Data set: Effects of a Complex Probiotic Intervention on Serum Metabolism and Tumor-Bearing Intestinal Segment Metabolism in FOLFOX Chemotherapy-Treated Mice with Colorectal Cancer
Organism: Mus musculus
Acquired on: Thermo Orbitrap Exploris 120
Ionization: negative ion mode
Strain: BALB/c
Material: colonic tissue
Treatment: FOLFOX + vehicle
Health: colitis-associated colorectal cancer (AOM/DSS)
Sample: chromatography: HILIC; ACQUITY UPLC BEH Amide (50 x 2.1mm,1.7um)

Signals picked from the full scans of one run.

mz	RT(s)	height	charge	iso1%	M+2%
673.026	200	2.1e5	-	-	-
857.443	200	2.0e5	-	-	-
363.250	200	2.0e5	-	-	-
827.921	200	1.9e5	-	-	-
337.235	200	1.8e5	-	-	-
554.488	200	1.7e5	-	-	-
689.474	200	1.6e5	-	-	-
361.235	200	1.5e5	-	-	-
839.902	200	1.4e5	-	-	-
534.491	200	1.4e5	-	-	-
225.993	200	1.3e5	-	-	-
704.081	200	1.5e6	-	-	-
364.058	200	1.5e6	-	-	-
241.091	200	1.4e6	-	-	-
234.046	200	1.3e6	-	-	-
564.036	200	1.3e6	1	18	-
562.057	200	1.2e6	-	-	-
810.045	200	1.1e6	1	23	-
282.056	200	9.9e5	-	-	-
446.061	200	9.6e5	-	-	-
119.016	200	9.4e5	-	-	-
179.037	200	9.2e5	-	-	-
663.497	200	8.8e5	-	-	-
187.108	200	8.7e5	-	-	-
704.499	200	8.3e5	-	-	-
892.047	200	8.0e5	-	-	-
757.480	200	7.7e5	-	-	-
622.496	200	7.6e5	2	39	-
482.034	200	7.3e5	-	-	-
716.479	200	6.2e5	-	-	-
834.006	200	5.8e5	-	-	-
675.478	200	5.6e5	-	-	-
528.064	200	5.0e5	-	-	-
580.505	200	5.0e5	-	-	-
668.021	200	4.8e5	-	-	-
786.501	200	4.4e5	-	-	-
916.009	200	4.4e5	-	-	-
621.507	200	4.0e5	-	-	-
750.024	200	3.9e5	-	-	-
644.059	200	3.7e5	-	-	-
729.973	200	3.5e5	-	-	-
810.463	200	3.0e5	-	-	-
166.983	200	3.0e5	-	-	-
832.026	200	2.9e5	-	-	-
586.018	200	2.9e5	-	-	-
705.000	200	2.7e5	-	-	-
728.460	200	2.6e5	-	-	-
155.032	200	2.6e5	-	-	-
892.465	200	2.5e5	-	-	-
812.025	200	2.3e5	-	-	-
255.109	200	2.2e5	-	-	-
539.503	200	2.1e5	-	-	-
739.498	200	1.7e5	-	-	-
124.001	200	1.6e5	-	-	-
155.001	201	1.2e6	-	-	-
152.044	201	6.9e5	-	-	-
752.005	201	4.6e5	-	-	-
633.487	201	4.1e5	-	-	-
634.475	201	3.7e5	-	-	-
551.484	201	3.6e5	-	-	-
400.031	201	3.4e5	-	-	-
670.002	201	3.3e5	-	-	-
190.035	201	3.2e5	-	-	-
663.998	201	2.6e5	-	-	-
716.980	201	2.1e5	-	-	-
138.987	201	2.1e5	-	-	-
686.469	201	2.1e5	-	-	-
468.044	201	1.7e5	-	-	-
794.937	201	1.7e5	-	-	-
232.093	201	1.7e5	-	-	-
674.990	201	1.6e5	-	-	-
687.460	201	1.5e5	-	-	-
614.984	202	1.6e6	-	-	-
154.947	202	1.2e6	-	-	-
191.019	202	1.0e6	-	-	-
165.040	202	6.9e5	-	-	-
173.008	202	6.4e5	-	-	-
87.008	202	6.0e5	-	-	-
196.993	202	5.9e5	-	-	-
122.022	202	4.4e5	-	-	-
94.980	202	4.2e5	-	-	-
281.107	202	3.7e5	-	-	-
592.485	202	3.6e5	-	-	-
182.031	202	3.4e5	-	-	-
158.043	202	2.4e5	-	-	-
304.038	202	2.2e5	-	-	-
646.457	202	1.8e5	-	-	-
869.920	202	1.8e5	-	-	-
604.466	202	1.8e5	-	-	-
386.041	202	1.7e5	-	-	-
141.025	202	1.7e6	-	-	-
565.966	202	8.6e5	-	-	-
155.020	202	7.8e5	-	-	-
141.027	202	7.4e5	-	-	-
75.008	202	6.7e5	-	-	-
504.969	202	6.6e5	-	-	-
116.928	202	2.8e5	-	-	-
599.454	202	2.6e5	-	-	-
140.997	202	2.6e5	-	-	-
712.931	202	2.3e5	-	-	-
112.985	202	2.0e5	-	-	-
660.453	202	1.5e5	2	42	-
786.919	203	5.8e5	1	34	-
651.935	203	5.5e5	1	19	-
659.949	203	4.0e5	1	16	-
716.897	203	2.0e5	-	-	-
734.438	203	1.6e5	-	-	-
693.929	203	1.6e5	2	65	-
764.936	203	1.3e5	-	-	-
220.118	204	7.3e5	-	-	-
622.914	204	6.8e5	1	11	-
131.046	204	6.3e5	-	-	-
618.949	204	5.4e5	-	-	-
658.972	204	3.2e5	-	-	-
646.875	204	2.5e5	-	-	-
744.909	204	2.4e5	-	-	-
146.082	204	2.2e5	-	-	-
652.436	204	1.8e5	2	59	-
505.471	204	1.7e5	-	-	-
570.433	204	1.7e5	-	-	-
507.925	204	1.6e5	-	-	-
368.975	204	1.2e6	1	10	-
85.029	204	1.0e6	-	-	-
286.973	204	6.8e5	-	-	-
577.946	204	5.4e5	-	-	-
536.946	204	4.9e5	-	-	-
589.928	204	3.7e5	-	-	-
528.930	204	3.5e5	-	-	-
581.912	204	3.4e5	-	-	-
548.927	204	3.0e5	-	-	-
483.964	204	2.7e5	-	-	-
745.917	204	2.6e5	-	-	-
728.878	204	2.5e5	-	-	-
558.452	204	2.1e5	-	-	-
634.894	204	2.0e5	-	-	-
757.899	204	1.8e5	-	-	-
619.450	204	1.7e5	-	-	-
746.911	204	1.4e5	-	-	-
908.914	204	1.4e5	-	-	-
392.937	204	1.3e5	-	-	-
532.981	205	1.7e6	-	-	-
598.952	205	1.5e6	1	15	-
516.950	205	1.1e6	-	-	-
557.951	205	7.3e5	-	-	-
434.947	205	5.9e5	-	-	-
638.945	205	5.4e5	-	-	-
569.932	205	5.2e5	-	-	-
204.970	205	4.2e5	-	-	-
720.949	205	4.1e5	-	-	-
142.995	205	4.0e5	-	-	-
630.929	205	3.8e5	-	-	-
663.915	205	3.4e5	-	-	-
540.911	205	3.1e5	-	-	-
556.942	205	2.7e5	-	-	-
675.896	205	2.6e5	-	-	-
601.907	205	2.1e5	-	-	-
683.910	205	1.9e5	-	-	-
100.985	205	1.9e5	-	-	-
892.885	205	1.8e5	-	-	-
463.968	205	1.8e5	-	-	-
642.910	205	1.8e5	-	-	-
662.907	205	1.6e5	-	-	-
560.907	205	1.5e5	-	-	-
525.467	205	1.5e5	-	-	-
487.929	205	1.3e5	-	-	-
593.893	205	1.3e5	-	-	-
121.029	206	8.5e5	-	-	-
704.917	206	7.3e5	1	18	-
524.965	206	5.8e5	-	-	-
610.933	206	5.5e5	-	-	-
352.944	206	3.5e5	-	-	-
475.948	206	2.4e5	-	-	-
495.944	206	2.2e5	-	-	-
826.911	206	1.7e5	-	-	-
270.941	206	1.5e5	-	-	-
724.914	206	1.5e5	-	-	-
640.951	206	1.3e5	-	-	-
227.066	206	3.3e5	-	-	-
671.931	206	3.0e5	-	-	-
249.996	206	2.4e5	-	-	-
810.881	206	2.0e5	-	-	-
693.437	206	1.9e5	-	-	-
611.435	206	1.7e5	-	-	-
517.451	206	1.5e5	-	-	-
798.900	206	1.3e5	-	-	-
101.980	207	5.1e5	-	-	-
320.033	207	2.4e5	-	-	-
238.030	207	2.0e5	-	-	-
402.036	207	1.9e5	-	-	-
145.970	207	1.3e5	-	-	-
156.027	208	9.7e5	-	-	-
578.448	208	1.7e5	-	-	-
161.056	208	3.4e5	-	-	-
548.955	208	1.7e5	-	-	-
573.953	208	1.4e5	-	-	-
141.011	209	4.1e5	-	-	-
123.902	209	3.2e5	-	-	-
426.960	210	2.6e5	-	-	-
248.998	210	2.4e5	-	-	-
166.996	210	1.6e5	-	-	-
413.005	210	1.6e5	-	-	-
413.960	210	1.3e5	-	-	-
347.989	210	1.3e5	-	-	-
204.033	210	8.8e5	-	-	-
105.037	210	7.3e5	-	-	-
344.957	210	2.3e5	-	-	-
194.905	210	1.8e5	-	-	-
82.066	210	1.8e5	-	-	-
126.056	210	1.8e5	-	-	-
466.952	210	1.5e5	-	-	-
630.958	210	1.5e5	-	-	-
495.964	210	1.3e5	-	-	-
331.001	210	1.3e5	-	-	-
447.033	210	1.3e5	-	-	-
472.002	211	2.3e5	-	-	-
429.992	211	1.8e5	-	-	-
161.045	212	1.6e6	1	6	-
390.100	212	3.8e5	-	-	-
743.042	212	3.4e5	-	-	-
301.043	212	2.4e5	-	-	-
261.054	212	2.0e5	-	-	-
472.104	212	1.6e5	-	-	-
125.900	212	1.5e5	-	-	-
473.072	212	1.4e6	-	-	-
413.052	212	1.1e6	1	11	-
495.054	212	7.6e5	-	-	-
555.075	212	7.2e5	1	16	-
641.123	212	5.0e5	1	19	-
661.039	212	4.9e5	-	-	-
579.037	212	4.8e5	-	-	-
577.057	212	3.9e5	-	-	-
497.034	212	3.6e5	-	-	-
637.078	212	3.3e5	-	-	-
665.084	212	3.0e5	-	-	-
747.087	212	3.0e5	-	-	-
723.126	212	2.7e5	-	-	-
829.090	212	2.1e5	-	-	-
202.082	212	2.1e5	-	-	-
663.105	212	2.1e5	-	-	-
571.129	212	1.5e5	-	-	-
511.028	212	1.3e5	-	-	-
189.087	212	1.3e5	-	-	-
395.114	213	1.7e6	1	14	-
127.051	213	1.5e6	1	5	-
477.117	213	1.4e6	-	-	-
331.049	213	1.2e6	1	10	-
559.120	213	9.9e5	1	20	-
481.162	213	7.3e5	-	-	-
563.165	213	7.1e5	-	-	-
499.099	213	6.9e5	1	14	-
417.096	213	6.4e5	-	-	-
335.094	213	6.2e5	-	-	-
528.203	213	5.3e5	1	24	-
581.102	213	5.1e5	1	20	-
289.038	213	3.7e5	-	-	-
371.041	213	3.4e5	-	-	-
585.147	213	3.2e5	-	-	-
286.101	213	2.8e5	-	-	-
319.077	213	2.8e5	-	-	-
146.059	213	2.8e5	-	-	-
229.043	213	2.5e5	-	-	-
357.075	213	2.3e5	-	-	-
439.078	213	2.2e5	-	-	-
503.144	213	2.0e5	-	-	-
583.082	213	1.9e5	-	-	-
398.089	213	1.9e5	-	-	-
480.092	213	1.7e5	-	-	-
347.022	213	1.7e5	-	-	-
265.020	213	1.6e5	-	-	-
337.088	213	1.5e5	-	-	-
394.044	213	1.4e5	-	-	-
329.085	213	1.3e5	-	-	-
102.056	214	9.2e5	-	-	-
173.008	214	3.5e5	-	-	-
518.094	214	2.6e5	-	-	-
390.162	214	2.3e5	-	-	-
436.091	214	2.3e5	-	-	-
142.998	214	2.2e5	-	-	-
354.088	214	2.1e5	-	-	-
604.142	214	1.3e5	-	-	-
299.096	214	1.3e6	1	9	-
231.059	214	1.1e6	1	7	-
186.038	214	9.0e5	1	6	-
258.070	214	7.1e5	-	-	-
113.035	214	3.8e5	-	-	-
432.046	214	2.7e5	-	-	-
144.027	214	2.4e5	-	-	-
350.043	214	2.4e5	-	-	-
381.099	214	2.2e5	-	-	-
463.102	214	2.2e5	1	22	-
487.176	214	2.2e5	1	22	-
290.022	214	2.0e5	-	-	-
108.093	214	2.0e5	-	-	-
372.025	214	1.8e5	-	-	-
545.104	214	1.6e5	-	-	-
454.028	214	1.6e5	-	-	-
540.076	214	1.6e5	-	-	-
514.049	214	1.5e5	-	-	-
278.051	214	1.5e5	-	-	-
296.061	214	1.5e5	-	-	-
285.081	214	1.5e5	-	-	-
600.097	214	1.4e5	-	-	-
485.084	214	1.4e5	-	-	-
458.073	214	1.3e5	-	-	-
216.023	215	1.2e6	-	-	-
213.048	215	6.1e5	-	-	-
245.113	215	3.0e5	-	-	-
377.054	215	2.9e5	-	-	-
235.030	215	2.5e5	-	-	-
459.057	215	2.3e5	-	-	-
317.033	215	2.2e5	-	-	-
295.051	215	1.9e5	-	-	-
399.036	215	1.8e5	-	-	-
153.027	215	1.4e5	-	-	-
481.039	215	1.4e5	-	-	-
211.083	216	4.9e5	-	-	-
267.071	216	2.8e5	-	-	-
445.130	216	9.2e5	1	18	-
188.067	216	3.3e5	-	-	-
262.954	216	2.5e5	-	-	-
442.155	216	1.3e5	-	-	-
145.051	217	2.4e5	-	-	-
245.075	217	1.8e5	-	-	-
202.071	218	1.7e5	-	-	-
214.048	218	1.1e6	-	-	-
77.054	218	7.7e5	-	-	-
120.038	218	3.3e5	-	-	-
102.027	218	2.3e5	-	-	-
296.051	218	1.8e5	-	-	-
378.054	218	1.4e5	-	-	-
73.029	219	1.6e6	-	-	-
131.035	219	1.3e6	-	-	-
495.168	219	5.9e5	1	20	8
221.004	219	2.6e5	-	-	-
303.006	219	2.1e5	-	-	-
385.009	219	1.4e5	-	-	-
188.056	220	1.2e6	-	-	-
76.039	220	5.5e5	-	-	-
99.008	220	5.4e5	-	-	-
278.012	220	4.5e5	-	-	-
120.029	220	3.3e5	-	-	-
344.957	220	2.3e5	-	-	-
324.050	220	2.1e5	-	-	-
275.038	220	2.0e5	-	-	-
215.032	220	1.1e6	-	-	-
359.118	220	8.3e5	-	-	-
367.104	220	8.0e5	-	-	-
283.028	220	3.7e5	1	14	-
217.029	220	3.4e5	-	-	-
366.107	220	2.3e5	-	-	-
360.988	220	2.1e5	-	-	-
225.061	220	1.9e5	-	-	-
365.030	220	1.8e5	-	-	-
299.005	220	1.6e5	-	-	-
195.050	221	1.3e6	1	5	-
311.108	221	1.1e6	1	12	-
182.022	221	8.0e5	-	-	-
267.071	221	7.0e5	-	-	-
298.113	221	5.7e5	-	-	-
240.036	221	2.0e5	-	-	-
381.008	221	1.6e5	-	-	-
398.118	222	1.3e6	1	14	-
154.062	222	1.0e6	1	8	-
480.121	222	9.4e5	1	15	-
253.009	222	8.9e5	-	-	-
319.090	222	6.4e5	-	-	-
171.006	222	5.4e5	-	-	-
399.003	222	3.4e5	-	-	-
562.124	222	3.2e5	-	-	-
402.163	222	2.9e5	-	-	-
274.991	222	2.4e5	-	-	-
317.001	222	2.4e5	-	-	-
504.082	222	2.1e5	-	-	-
400.097	222	2.0e5	-	-	-
253.049	222	2.0e5	-	-	-
586.085	222	1.9e5	-	-	-
279.024	222	1.8e5	-	-	-
484.166	222	1.7e5	-	-	-
414.093	222	1.6e5	-	-	-
481.006	222	1.5e5	-	-	-
256.090	222	1.2e6	-	-	-
131.082	222	1.1e6	-	-	-
259.065	222	8.7e5	-	-	-
431.190	222	5.4e5	-	-	-
338.094	222	4.3e5	-	-	-
180.054	222	4.1e5	-	-	-
302.100	222	2.5e5	-	-	-
502.101	222	2.3e5	-	-	-
324.092	223	1.2e6	1	10	-
345.094	223	4.6e5	-	-	-
237.083	223	4.5e5	-	-	-
367.076	223	2.6e5	-	-	-
130.050	223	2.5e5	-	-	-
114.019	223	2.3e5	-	-	-
85.029	224	5.9e5	-	-	-
296.050	224	3.7e5	-	-	-
275.087	224	3.7e5	-	-	-
259.018	224	3.6e5	-	-	-
365.104	224	3.5e5	-	-	-
349.136	224	2.9e5	-	-	-
